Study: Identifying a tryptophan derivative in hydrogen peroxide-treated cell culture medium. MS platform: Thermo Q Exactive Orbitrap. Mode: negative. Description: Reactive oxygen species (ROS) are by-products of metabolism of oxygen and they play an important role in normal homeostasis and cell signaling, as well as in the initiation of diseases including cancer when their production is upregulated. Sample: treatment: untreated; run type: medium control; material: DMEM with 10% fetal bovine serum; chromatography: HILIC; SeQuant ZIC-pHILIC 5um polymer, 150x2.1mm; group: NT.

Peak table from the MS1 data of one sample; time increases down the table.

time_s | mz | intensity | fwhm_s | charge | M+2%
856 | 247.057 | 6.6e4 | 11 | - | -
856 | 93.018 | 5.2e4 | 18 | - | -
856 | 249.051 | 5.0e4 | 11 | - | -
857 | 78.958 | 2.1e5 | 77 | - | -
857 | 248.054 | 8.0e4 | 11 | - | -
857 | 235.953 | 2.2e4 | 12 | - | -
859 | 166.974 | 1.9e5 | 14 | - | -
859 | 244.952 | 6.6e4 | 12 | - | -
859 | 322.930 | 2.3e4 | 11 | - | -
861 | 172.969 | 2.3e4 | 38 | - | -
861 | 158.009 | 2.2e4 | 18 | - | -
863 | 271.925 | 6.8e4 | 12 | 1 | -
863 | 330.892 | 6.5e4 | 14 | - | -
863 | 272.922 | 5.8e4 | 12 | - | -
863 | 194.905 | 4.8e4 | 14 | - | -
863 | 253.914 | 4.4e4 | 15 | - | -
863 | 254.911 | 3.4e4 | 15 | - | -
863 | 426.880 | 2.9e4 | 11 | - | -
863 | 262.953 | 2.5e4 | 8 | - | -
864 | 288.950 | 1.1e5 | 10 | - | -
864 | 210.972 | 7.5e4 | 10 | - | -
864 | 91.039 | 7.2e4 | 14 | - | -
864 | 158.934 | 7.0e4 | 16 | - | -
864 | 216.918 | 6.1e4 | 17 | - | -
864 | 91.029 | 5.2e4 | 11 | - | -
864 | 200.986 | 4.4e4 | 11 | - | -
864 | 287.953 | 2.9e4 | 7 | - | -
865 | 374.899 | 3.7e4 | 14 | - | -
867 | 175.936 | 7.2e4 | 28 | - | -
867 | 176.932 | 5.9e4 | 16 | - | -
867 | 272.915 | 3.8e4 | 11 | - | -
867 | 254.904 | 3.6e4 | 18 | - | -
867 | 97.011 | 3.3e4 | 12 | - | -
867 | 296.922 | 3.1e4 | 10 | - | -
867 | 218.944 | 2.8e4 | 11 | - | -
868 | 156.926 | 2.2e4 | 28 | - | -
870 | 196.885 | 2.1e4 | 23 | - | -
871 | 98.965 | 7.4e4 | 8 | - | -
871 | 94.963 | 4.5e4 | 29 | - | -
872 | 336.859 | 1.4e5 | 18 | - | -
872 | 138.937 | 4.3e4 | 21 | - | -
872 | 180.942 | 3.6e4 | 24 | - | -
874 | 218.905 | 8.8e4 | 21 | - | -
874 | 198.927 | 4.4e4 | 15 | - | -
874 | 98.937 | 3.9e4 | 15 | - | -
874 | 195.075 | 3.9e4 | 8 | - | -
874 | 120.937 | 3.8e4 | 25 | - | -
874 | 308.048 | 2.8e4 | 14 | - | -
874 | 332.838 | 2.6e4 | 13 | - | -
874 | 196.872 | 2.2e4 | 15 | - | -
875 | 292.895 | 1.2e5 | 13 | - | -
875 | 236.883 | 1.0e5 | 15 | - | -
875 | 136.051 | 8.8e4 | 14 | - | -
875 | 133.051 | 8.3e4 | 13 | - | -
875 | 121.051 | 8.2e4 | 13 | - | -
875 | 108.019 | 6.1e4 | 12 | - | -
875 | 157.051 | 6.1e4 | 9 | - | -
875 | 110.035 | 6.0e4 | 16 | - | -
875 | 159.067 | 5.8e4 | 13 | - | -
875 | 150.066 | 5.3e4 | 16 | - | -
875 | 68.013 | 5.3e4 | 13 | - | -
875 | 412.844 | 5.0e4 | 15 | - | -
875 | 175.062 | 4.5e4 | 14 | - | -
875 | 118.040 | 4.3e4 | 16 | - | -
875 | 178.912 | 3.2e4 | 17 | - | -
875 | 177.077 | 3.2e4 | 16 | - | -
875 | 256.890 | 3.2e4 | 16 | - | -
875 | 190.073 | 3.0e4 | 14 | - | -
875 | 214.073 | 2.6e4 | 12 | - | -
875 | 161.046 | 2.5e4 | 13 | - | -
875 | 84.019 | 2.5e4 | 9 | - | -
875 | 198.078 | 2.5e4 | 20 | - | -
875 | 259.839 | 2.4e4 | 16 | - | -
875 | 160.051 | 2.4e4 | 14 | - | -
875 | 69.008 | 2.3e4 | 13 | - | -
875 | 106.060 | 2.2e4 | 13 | - | -
875 | 158.046 | 2.2e4 | 12 | - | -
876 | 91.029 | 1.1e5 | 13 | - | -
876 | 79.956 | 6.2e4 | 16 | - | -
876 | 198.918 | 5.5e4 | 16 | - | -
876 | 434.826 | 5.2e4 | 16 | - | -
876 | 136.952 | 4.9e4 | 15 | - | -
876 | 98.972 | 4.2e4 | 12 | - | -
876 | 156.938 | 3.7e4 | 12 | - | -
876 | 100.959 | 2.7e4 | 13 | - | -
876 | 218.913 | 2.1e4 | 16 | - | -
876 | 196.973 | 2.1e4 | 16 | - | -
878 | 330.842 | 1.5e5 | 16 | - | -
878 | 145.051 | 1.3e5 | 12 | 1 | -
878 | 216.896 | 1.3e5 | 21 | 1 | -
878 | 232.874 | 9.5e4 | 18 | - | -
878 | 163.062 | 8.0e4 | 16 | - | -
878 | 120.056 | 6.8e4 | 14 | - | -
878 | 434.814 | 6.7e4 | 16 | - | -
878 | 232.883 | 5.5e4 | 23 | - | -
878 | 134.915 | 4.9e4 | 24 | - | -
878 | 186.078 | 4.2e4 | 14 | - | -
878 | 147.067 | 4.0e4 | 14 | - | -
878 | 107.024 | 4.0e4 | 12 | - | -
878 | 162.066 | 3.9e4 | 13 | - | -
